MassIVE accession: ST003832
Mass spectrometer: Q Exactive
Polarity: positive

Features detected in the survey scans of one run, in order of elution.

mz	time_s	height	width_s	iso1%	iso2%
409.077	456	4.8e4	7	-	-
85.028	456	4.4e4	15	-	-
582.147	456	4.3e4	29	-	-
389.031	456	4.0e4	12	-	-
329.122	456	3.9e4	18	-	-
308.133	458	3.7e5	27	-	-
323.108	458	2.7e5	26	16	-
116.067	458	2.5e5	14	-	-
117.068	458	2.0e5	10	-	-
386.168	458	1.2e5	28	-	-
164.143	458	6.7e4	61	-	-
75.055	458	6.2e4	100	-	-
308.116	458	4.7e4	36	-	-
331.002	458	3.9e4	29	-	-
270.108	458	3.8e4	9	-	-
286.061	459	7.8e4	21	-	-
162.105	459	5.3e4	9	-	-
188.092	459	5.0e4	19	-	-
333.092	459	4.5e4	23	-	-
204.098	461	2.3e5	12	-	-
351.103	461	2.2e5	13	26	-
202.071	461	1.2e5	23	-	-
380.155	461	1.0e5	24	-	-
458.130	461	7.6e4	42	-	-
492.096	461	4.8e4	11	-	-
485.011	461	4.4e4	39	-	-
281.106	461	4.0e4	10	-	-
246.001	462	3.2e5	30	-	-
327.103	462	3.1e5	26	15	-
537.079	462	2.6e5	29	35	-
177.062	462	1.8e5	11	-	-
322.076	462	1.1e5	25	-	-
119.034	462	6.2e4	26	-	-
210.112	462	5.1e4	15	-	-
235.129	462	4.8e4	15	-	-
207.017	462	4.6e4	37	-	-
252.107	464	4.4e5	64	-	-
459.126	464	2.7e5	42	-	-
252.009	464	7.4e4	23	-	-
423.105	464	6.7e4	58	-	-
269.076	464	4.3e4	18	-	-
464.081	465	4.0e5	36	18	-
331.137	465	1.7e5	20	-	-
463.086	465	1.1e5	46	-	-
302.136	465	5.9e4	12	-	-
174.998	465	5.6e4	34	-	-
253.103	467	2.6e5	26	-	-
325.123	467	1.6e5	20	-	-
261.083	467	1.0e5	12	-	-
445.075	467	4.7e4	27	-	-
123.097	467	4.6e4	11	-	-
480.056	467	4.5e4	24	-	-
277.089	468	3.2e5	30	-	-
388.067	468	7.2e4	33	-	-
296.148	468	5.8e4	9	-	-
190.082	468	5.3e4	12	-	-
257.076	468	5.0e4	27	-	-
87.055	468	4.0e4	24	-	-
354.128	470	1.0e5	17	-	-
218.113	470	1.0e5	12	-	-
440.119	470	7.5e4	64	-	-
274.187	470	6.8e4	17	-	-
247.057	470	6.0e4	12	-	-
460.129	470	5.1e4	33	-	-
174.059	470	5.1e4	33	-	-
417.209	470	5.0e4	9	-	-
195.038	471	4.0e5	17	-	-
213.123	471	1.7e5	52	-	-
231.109	471	1.7e5	15	-	-
406.078	471	1.3e5	48	-	-
322.124	471	1.2e5	15	-	-
230.113	471	1.0e5	23	-	-
486.063	471	8.3e4	36	-	-
211.012	471	5.2e4	12	-	-
201.039	471	4.5e4	20	-	-
162.009	471	3.9e4	17	-	-
117.068	473	2.0e5	9	-	-
205.191	473	1.8e5	91	-	-
292.113	473	1.8e5	15	-	-
257.026	473	1.1e5	18	-	-
364.156	473	1.1e5	14	-	-
294.132	473	9.4e4	14	-	-
175.035	473	8.0e4	18	-	-
276.118	473	7.5e4	18	-	-
222.043	473	6.1e4	28	-	-
138.091	473	5.9e4	63	-	-
253.111	473	4.9e4	36	-	-
354.202	473	4.7e4	9	-	-
354.043	473	4.5e4	26	-	-
236.064	473	4.4e4	14	-	-
104.107	474	4.8e5	8	-	-
274.103	474	4.8e5	17	9	-
201.087	474	2.5e5	15	-	-
385.128	474	2.4e5	15	-	-
378.114	474	1.0e5	18	-	-
123.040	474	9.2e4	43	-	-
146.081	474	4.5e4	36	-	-
473.264	474	4.3e4	33	-	-
387.122	476	9.9e4	18	-	-
236.014	476	7.8e4	17	-	-
